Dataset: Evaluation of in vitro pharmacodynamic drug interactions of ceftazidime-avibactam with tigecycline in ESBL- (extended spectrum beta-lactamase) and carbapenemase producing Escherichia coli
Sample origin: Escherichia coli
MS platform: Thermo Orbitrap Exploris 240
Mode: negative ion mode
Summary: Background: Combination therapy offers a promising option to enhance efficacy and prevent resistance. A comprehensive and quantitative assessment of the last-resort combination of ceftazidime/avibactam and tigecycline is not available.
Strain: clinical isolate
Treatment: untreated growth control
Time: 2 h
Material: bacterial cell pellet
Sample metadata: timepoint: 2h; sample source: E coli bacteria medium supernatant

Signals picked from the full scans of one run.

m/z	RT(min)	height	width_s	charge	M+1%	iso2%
329.923	7.94	1.7e5	7	-	-	-
105.019	7.94	8.5e4	10	-	-	-
130.957	7.94	8.2e4	18	-	-	-
92.928	7.95	9.4e5	12	-	-	-
330.919	7.95	6.3e5	8	1	25	44
162.983	7.95	1.3e5	14	-	-	-
141.017	7.96	6.7e5	3	-	-	-
136.863	7.96	3.5e5	4	-	-	-
276.978	7.96	2.4e5	6	-	-	-
288.909	7.96	1.2e5	6	-	-	-
208.935	7.97	1.0e6	6	-	-	-
210.932	7.97	4.6e5	6	-	-	-
170.836	7.97	1.3e5	4	-	-	-
300.968	7.97	1.3e5	6	-	-	-
209.934	7.97	1.2e5	5	-	-	-
278.975	7.97	1.1e5	6	-	-	-
185.050	7.97	8.6e4	8	-	-	-
165.837	7.98	2.2e6	6	-	-	-
164.840	7.98	2.0e6	5	-	-	-
159.906	7.98	9.8e5	4	1	9	9
166.835	7.98	7.4e5	3	-	-	-
167.835	7.98	6.6e5	7	-	-	-
166.837	7.98	4.9e5	3	-	-	-
159.845	7.98	4.2e5	6	1	9	-
194.906	7.98	2.9e5	4	-	-	-
179.956	7.98	1.8e5	4	1	15	48
187.072	7.98	1.1e5	4	-	-	-
141.017	7.99	1.4e6	3	-	-	-
134.895	7.99	1.4e6	4	-	-	-
269.212	7.99	2.4e5	55	-	-	-
135.895	7.99	1.5e5	7	-	-	-
178.978	7.99	1.2e5	10	-	-	-
138.860	7.99	1.1e5	6	-	-	-
132.868	8.00	2.1e6	8	-	-	-
164.836	8.00	1.9e6	5	-	-	-
174.827	8.00	1.2e6	4	1	18	70
136.863	8.00	5.3e5	3	-	-	-
134.866	8.00	5.2e5	7	-	-	-
186.925	8.00	4.3e5	3	-	-	-
87.009	8.00	2.3e5	61	-	-	-
169.834	8.00	2.2e5	4	-	-	-
189.862	8.00	1.8e5	3	-	-	-
297.244	8.00	1.8e5	12	1	21	-
206.975	8.00	1.4e5	4	-	-	-
191.859	8.00	1.3e5	3	-	-	-
178.823	8.00	1.1e5	5	-	-	-
105.990	8.00	9.8e4	6	-	-	-
192.959	8.00	9.6e4	8	-	-	-
318.720	8.00	9.0e4	3	-	-	-
171.832	8.00	8.5e4	3	-	-	-
295.264	8.00	8.1e4	12	-	-	-
125.899	8.00	7.9e4	5	-	-	-
108.902	8.01	6.4e5	6	-	-	-
153.869	8.01	6.3e5	3	-	-	-
110.899	8.01	4.5e5	6	-	-	-
174.840	8.01	3.2e5	2	-	-	-
123.902	8.01	2.7e5	6	-	-	-
223.799	8.01	1.9e5	3	-	-	-
221.801	8.01	1.7e5	3	-	-	-
261.813	8.01	1.6e5	2	-	-	-
166.833	8.01	1.3e5	4	-	-	-
125.900	8.01	1.2e5	4	-	-	-
225.796	8.01	1.2e5	3	-	-	-
119.947	8.01	1.1e5	4	-	-	-
316.723	8.01	9.8e4	3	-	-	-
258.764	8.01	9.4e4	2	-	-	-
213.880	8.01	9.2e4	4	-	-	-
271.228	8.01	8.5e4	7	-	-	-
157.863	8.01	8.0e4	3	-	-	-
218.922	8.01	7.9e4	6	-	-	-
61.018	8.02	1.7e6	2	-	-	-
101.025	8.02	1.6e5	49	-	-	-
332.697	8.02	1.2e5	2	-	-	-
118.970	8.02	9.5e4	9	-	-	-
89.024	8.03	1.4e6	5	1	3	3
83.025	8.03	8.3e5	13	-	-	-
116.973	8.03	2.4e5	9	-	-	-
234.976	8.03	2.4e5	50	-	-	-
182.923	8.03	1.0e5	5	-	-	-
106.041	8.03	9.8e4	21	-	-	-
244.965	8.03	9.6e4	42	-	-	-
94.965	8.03	8.2e4	2	-	-	-
134.943	8.04	6.3e5	2	-	-	-
221.031	8.04	5.8e5	2	-	-	-
158.995	8.04	1.9e5	2	-	-	-
102.056	8.04	1.3e5	8	-	-	-
121.030	8.04	1.0e5	53	-	-	-
240.970	8.05	2.3e5	50	-	-	-
179.038	8.05	1.7e5	6	-	-	-
402.833	8.05	1.0e5	4	-	-	-
600.785	8.05	8.2e4	4	-	-	-
156.986	8.06	3.4e5	7	-	-	-
404.831	8.06	8.8e4	5	-	-	-
412.862	8.07	1.5e5	6	-	-	-
156.998	8.07	1.3e5	7	-	-	-
136.942	8.07	9.6e4	4	-	-	-
510.839	8.07	9.4e4	7	-	-	-
328.901	8.08	9.4e5	7	1	7	50
524.854	8.08	4.8e5	6	1	13	72
299.003	8.08	3.0e5	14	-	-	-
494.957	8.08	2.0e5	8	1	28	33
230.923	8.08	2.0e5	6	-	-	-
528.850	8.08	9.0e4	7	-	-	-
818.785	8.08	7.9e4	6	-	-	-
426.878	8.09	9.1e5	6	1	10	58
622.831	8.09	3.2e5	6	1	16	87
159.965	8.09	1.9e5	19	-	-	-
118.931	8.09	1.6e5	7	-	-	-
720.808	8.09	1.5e5	6	-	-	-
630.902	8.09	1.5e5	7	1	23	-
722.806	8.09	1.4e5	5	-	-	-
430.873	8.09	1.4e5	4	-	-	-
128.960	8.09	1.4e5	9	-	-	-
650.872	8.09	1.2e5	5	-	-	-
242.950	8.09	9.3e4	6	-	-	-
646.876	8.10	1.5e6	5	1	17	43
436.907	8.10	1.5e6	6	1	12	32
534.883	8.10	6.4e5	6	1	12	46
744.852	8.10	5.0e5	6	1	22	49
632.860	8.10	3.7e5	6	1	18	45
532.925	8.10	2.7e5	8	1	19	34
454.918	8.10	2.6e5	6	-	-	-
356.942	8.10	1.8e5	5	-	-	-
842.829	8.10	1.8e5	5	1	27	83
730.837	8.10	1.5e5	6	1	32	60
314.885	8.10	1.1e5	7	-	-	-
422.891	8.10	1.1e5	7	-	-	-
412.958	8.10	1.1e5	7	-	-	-
232.921	8.10	1.1e5	5	-	-	-
453.897	8.10	9.7e4	7	-	-	-
828.813	8.10	8.7e4	4	-	-	-
332.896	8.10	8.5e4	5	-	-	-
414.860	8.10	8.0e4	7	-	-	-
728.878	8.10	7.9e4	7	-	-	-
338.930	8.11	1.5e6	7	1	10	21
336.971	8.11	5.6e5	11	-	-	-
240.952	8.11	4.1e5	7	-	-	-
396.980	8.11	2.5e5	10	1	20	-
552.894	8.11	1.8e5	5	-	-	-
420.933	8.11	1.1e5	11	-	-	-
408.912	8.11	9.1e4	7	-	-	-
324.914	8.11	9.0e4	7	-	-	-
61.018	8.12	2.0e6	8	-	-	-
434.948	8.12	5.4e5	9	-	-	-
238.994	8.12	2.7e5	11	-	-	-
820.783	8.12	8.1e4	6	-	-	-
156.999	8.13	8.4e4	6	-	-	-
322.955	8.15	1.0e5	12	-	-	-
337.975	8.15	8.6e4	5	-	-	-
156.987	8.16	3.3e5	2	-	-	-
179.038	8.16	1.5e5	3	-	-	-
242.967	8.17	1.3e5	47	-	-	-
232.976	8.18	9.0e4	44	-	-	-
61.018	8.20	2.1e6	4	1	4	-
89.024	8.20	9.4e5	5	-	-	-
157.087	8.20	9.6e4	56	-	-	-
221.031	8.21	5.1e5	6	1	6	7
132.868	8.21	2.3e5	4	-	-	-
352.213	8.21	1.4e5	9	1	25	-
179.038	8.22	1.5e5	3	-	-	-
85.030	8.22	7.9e4	14	-	-	-
585.343	8.23	1.5e5	14	1	44	-
134.047	8.24	8.6e4	43	-	-	-
61.018	8.25	1.9e6	7	-	-	-
201.026	8.25	1.6e6	19	-	-	-
61.988	8.25	1.2e6	6	-	-	-
127.001	8.26	3.9e5	29	1	4	-
61.988	8.29	1.5e6	2	-	-	-
89.024	8.29	1.0e6	7	-	-	-
235.974	8.30	2.4e5	50	-	-	-
105.990	8.30	8.0e4	36	-	-	-
61.018	8.31	1.9e6	4	-	-	-
217.003	8.31	4.8e5	49	-	-	-
73.030	8.32	2.7e5	4	-	-	-
136.863	8.33	1.8e5	7	-	-	-
187.010	8.33	1.0e5	42	-	-	-
83.025	8.34	7.1e5	11	1	4	-
143.992	8.34	1.1e5	15	-	-	-
202.029	8.34	9.9e4	42	-	-	-
86.000	8.34	9.8e4	36	-	-	-
75.009	8.35	2.3e5	29	-	-	-
202.026	8.37	1.8e5	51	-	-	-
146.966	8.38	8.1e5	4	-	-	-
162.940	8.39	5.5e5	7	-	-	-
73.030	8.39	2.7e5	3	-	-	-
83.025	8.40	5.5e5	3	-	-	-
223.799	8.40	2.3e5	22	-	-	-
180.924	8.41	2.9e5	20	-	-	-
155.874	8.41	9.5e4	23	-	-	-
73.030	8.43	2.9e5	2	-	-	-
136.863	8.43	2.6e5	6	-	-	-
203.023	8.43	2.2e5	51	-	-	-
116.973	8.43	1.1e5	12	-	-	-
215.033	8.43	8.0e4	28	-	-	-
89.024	8.47	8.5e5	24	-	-	-
146.966	8.48	1.5e6	7	-	-	-
182.922	8.48	1.1e5	20	-	-	-
61.018	8.49	1.9e6	6	-	-	-
137.105	8.49	2.1e5	23	-	-	-
146.966	8.51	1.5e6	8	-	-	-
65.015	8.51	1.1e5	52	-	-	-
201.026	8.52	1.5e6	3	-	-	-
162.940	8.52	3.2e5	13	-	-	-
221.801	8.52	2.0e5	21	-	-	-
225.796	8.53	1.3e5	22	-	-	-
250.982	8.53	8.7e4	22	-	-	-
179.038	8.56	9.3e4	9	-	-	-
168.836	8.57	2.4e5	3	-	-	-
179.038	8.59	9.5e4	2	-	-	-
73.030	8.62	2.9e5	14	-	-	-
155.002	8.62	2.7e5	29	-	-	-
61.018	8.63	1.9e6	7	-	-	-
127.001	8.63	2.6e5	6	-	-	-
125.899	8.65	1.2e5	34	-	-	-
134.865	8.68	6.0e5	30	-	-	-
61.018	8.69	1.9e6	4	-	-	-
136.863	8.69	3.3e5	6	-	-	-
168.836	8.70	1.0e6	7	-	-	-
174.827	8.70	1.4e5	9	1	22	-
132.868	8.71	1.4e6	29	-	-	-
73.030	8.71	3.1e5	3	-	-	-
134.866	8.71	2.5e5	33	-	-	-
208.935	8.71	1.2e5	16	-	-	-
179.038	8.71	1.2e5	6	-	-	-
197.852	8.71	9.7e4	9	-	-	-
173.831	8.71	8.4e4	9	1	17	36
123.902	8.72	4.4e5	35	-	-	-
83.025	8.72	4.2e5	3	-	-	-
125.900	8.73	1.7e5	35	-	-	-
170.833	8.74	1.7e6	9	1	5	47
146.966	8.74	1.4e6	2	-	-	-
168.836	8.74	1.2e6	3	-	-	-
134.895	8.74	3.1e5	7	-	-	-
174.829	8.74	3.1e5	10	-	-	-
116.929	8.74	1.2e5	12	-	-	-
176.826	8.74	1.2e5	8	-	-	-
136.892	8.74	9.6e4	6	-	-	-
167.837	8.74	8.9e4	2	-	-	-
194.906	8.74	8.6e4	9	-	-	-
195.855	8.74	8.1e4	9	-	-	-
201.026	8.76	1.4e6	4	-	-	-
155.002	8.76	2.8e5	14	-	-	-
119.947	8.78	2.7e5	12	-	-	-
180.924	8.78	2.5e5	2	-	-	-
182.922	8.78	8.8e4	2	-	-	-
244.055	8.79	2.0e5	2	-	-	-
221.031	8.80	2.2e6	2	-	-	-
159.078	8.80	1.0e6	2	-	-	-
352.214	8.80	2.2e5	2	-	-	-
585.343	8.80	1.4e5	2	-	-	-
266.074	8.80	9.9e4	2	-	-	-
251.059	8.80	9.6e4	2	-	-	-
320.997	8.81	5.1e5	4	-	-	-
241.081	8.81	5.0e5	3	-	-	-
156.912	8.81	9.8e4	2	-	-	-
649.009	8.82	5.5e5	2	-	-	-
731.012	8.82	3.0e5	3	-	-	-
196.994	8.82	2.4e5	4	-	-	-
116.973	8.83	2.1e6	10	-	-	-
61.226	8.83	1.7e6	2	-	-	-
280.979	8.83	9.2e5	9	-	-	-
118.970	8.83	8.7e5	6	-	-	-
690.993	8.83	4.3e5	10	-	-	-
345.016	8.83	2.1e5	4	-	-	-
348.967	8.83	2.1e5	4	-	-	-
362.982	8.84	1.7e6	10	-	-	-
444.985	8.84	1.2e6	10	-	-	-
112.986	8.84	5.5e5	20	-	-	-
364.979	8.84	5.3e5	7	-	-	-
283.029	8.84	4.8e5	37	-	-	-
446.982	8.84	4.6e5	7	-	-	-
198.976	8.84	2.8e5	10	-	-	-
82.003	8.84	1.8e5	3	-	-	-
702.026	8.85	7.5e5	11	-	-	-
469.012	8.85	6.6e5	13	-	-	-
523.001	8.85	5.5e5	11	-	-	-
276.992	8.85	4.5e5	7	-	-	-
605.004	8.85	3.9e5	10	-	-	-
772.995	8.85	2.9e5	4	-	-	-
687.006	8.85	2.8e5	4	-	-	-
117.257	8.85	2.1e5	9	-	-	-
509.021	8.85	1.8e5	3	-	-	-
783.025	8.86	1.2e6	11	1	33	-
526.988	8.86	9.2e5	9	-	-	-
358.995	8.86	5.4e5	17	-	-	-
872.538	8.86	4.8e5	11	-	-	-
528.985	8.86	4.4e5	6	-	-	-
881.048	8.86	2.7e5	11	-	-	-
61.338	8.86	2.5e5	9	-	-	-
610.987	8.86	2.2e5	4	-	-	-
824.026	8.86	2.2e5	4	-	-	-
70.338	8.87	1.4e6	10	-	-	-
879.545	8.87	1.2e6	9	-	-	-
797.543	8.87	9.8e5	7	-	-	-
79.450	8.87	5.7e5	9	-	-	-
440.998	8.87	5.3e5	7	-	-	-
365.032	8.87	4.5e5	25	-	-	-
96.758	8.87	4.3e5	4	-	-	-
117.259	8.87	3.6e5	11	-	-	-
282.976	8.87	3.5e5	9	-	-	-
832.038	8.87	2.6e5	4	-	-	-
749.534	8.87	2.3e5	7	-	-	-
756.039	8.88	1.2e6	7	-	-	-
831.034	8.88	7.9e5	8	2	55	-
447.035	8.88	6.7e5	18	-	-	-
865.028	8.88	6.4e5	13	-	-	-
703.026	8.88	2.4e5	3	-	-	-
137.759	8.88	2.1e5	3	-	-	-
838.544	8.89	1.3e6	8	2	51	-
292.011	8.89	8.8e5	13	-	-	-
790.033	8.89	6.6e5	9	-	-	-
756.541	8.89	5.3e5	12	-	-	-
76.256	8.89	4.7e5	9	-	-	-
850.022	8.89	3.8e5	9	-	-	-
308.031	8.89	3.4e5	13	-	-	-
387.040	8.90	1.3e6	12	-	-	-
872.036	8.90	1.1e6	7	-	-	-
718.046	8.90	4.3e5	7	-	-	-
96.758	8.90	4.1e5	8	-	-	-
375.016	8.90	4.1e5	10	-	-	-
387.004	8.91	6.2e5	11	-	-	-
305.094	8.91	6.0e5	9	-	-	-
608.991	8.91	5.1e5	14	-	-	-
457.019	8.91	3.9e5	14	-	-	-
749.032	8.91	3.2e5	9	-	-	-
826.018	8.91	2.4e5	8	-	-	-
305.014	8.92	1.3e6	13	-	-	-
472.037	8.92	4.9e5	10	-	-	-
636.043	8.92	4.4e5	12	-	-	-
757.042	8.92	3.5e5	4	-	-	-
141.040	8.93	1.7e6	9	-	-	-
304.953	8.93	5.2e5	4	-	-	-
727.018	8.93	2.6e5	14	-	-	-
293.012	8.93	2.0e5	12	-	-	-
621.024	8.94	2.7e5	6	-	-	-
222.975	8.94	2.6e5	8	-	-	-
82.003	8.94	1.9e5	4	-	-	-
305.097	8.95	6.0e5	14	-	-	-
387.133	8.95	5.5e5	13	-	-	-
223.013	8.95	5.1e5	8	-	-	-
469.171	8.95	3.1e5	11	-	-	-
223.065	8.95	2.5e5	15	-	-	-
143.024	8.95	2.3e5	9	-	-	-
387.013	8.96	7.2e5	6	-	-	-
416.053	8.96	4.0e5	7	-	-	-
158.939	8.96	3.0e5	16	-	-	-
172.958	8.96	2.9e5	15	-	-	-
305.041	8.96	2.5e5	6	-	-	-
703.027	8.96	1.9e5	8	-	-	-
529.038	8.97	2.2e5	6	-	-	-
420.060	8.98	1.2e6	7	-	-	-
338.057	8.98	1.1e6	7	-	-	-
485.003	8.98	7.3e5	20	-	-	-
666.068	8.98	5.7e5	7	-	-	-
256.054	8.98	5.0e5	5	-	-	-
662.061	8.98	2.2e5	4	-	-	-
687.006	8.98	1.7e5	8	-	-	-
502.063	8.99	1.1e6	6	-	-	-
584.066	8.99	7.0e5	6	-	-	-
88.040	8.99	6.0e5	8	-	-	-
748.071	8.99	3.8e5	6	-	-	-
334.050	8.99	3.6e5	5	-	-	-
498.056	8.99	3.4e5	7	-	-	-
768.020	8.99	2.6e5	17	-	-	-
92.048	9.01	1.4e6	12	-	-	-
170.044	9.01	6.7e5	7	-	-	-
567.006	9.01	6.6e5	18	1	24	-
580.059	9.01	3.6e5	5	-	-	-
252.047	9.01	1.3e5	3	-	-	-
492.991	9.02	2.6e5	3	-	-	-
574.993	9.02	1.8e5	13	-	-	-
282.976	9.02	1.4e5	9	-	-	-
196.994	9.03	4.6e5	10	-	-	-
731.012	9.03	3.5e5	14	-	-	-
427.019	9.03	2.3e5	16	-	-	-
486.006	9.03	1.5e5	8	-	-	-
170.092	9.03	1.3e5	6	-	-	-
390.001	9.04	3.7e5	24	-	-	-
137.105	9.04	1.8e5	195	-	-	-
225.995	9.04	1.1e5	12	-	-	-
267.233	9.05	1.5e5	460	-	-	-
60.019	9.05	1.5e5	5	-	-	-
140.994	9.06	1.5e6	11	-	-	-
143.992	9.06	9.9e5	37	-	-	-
636.009	9.06	8.1e4	7	-	-	-
241.081	9.07	1.2e6	6	1	13	-
403.001	9.07	8.2e5	28	-	-	-
405.087	9.07	3.4e5	5	-	-	-
487.090	9.07	2.1e5	6	-	-	-
821.002	9.07	1.3e5	5	-	-	-
387.134	9.07	1.2e5	5	-	-	-
802.014	9.07	1.1e5	3	-	-	-
238.994	9.07	8.5e4	11	-	-	-
61.988	9.08	1.6e6	12	-	-	-
159.078	9.08	1.2e6	6	1	10	-
141.041	9.08	8.0e5	5	-	-	-
323.084	9.08	3.2e5	6	-	-	-
569.093	9.08	1.6e5	4	-	-	-
430.969	9.08	1.1e5	6	-	-	-
269.249	9.08	1.0e5	5	-	-	-
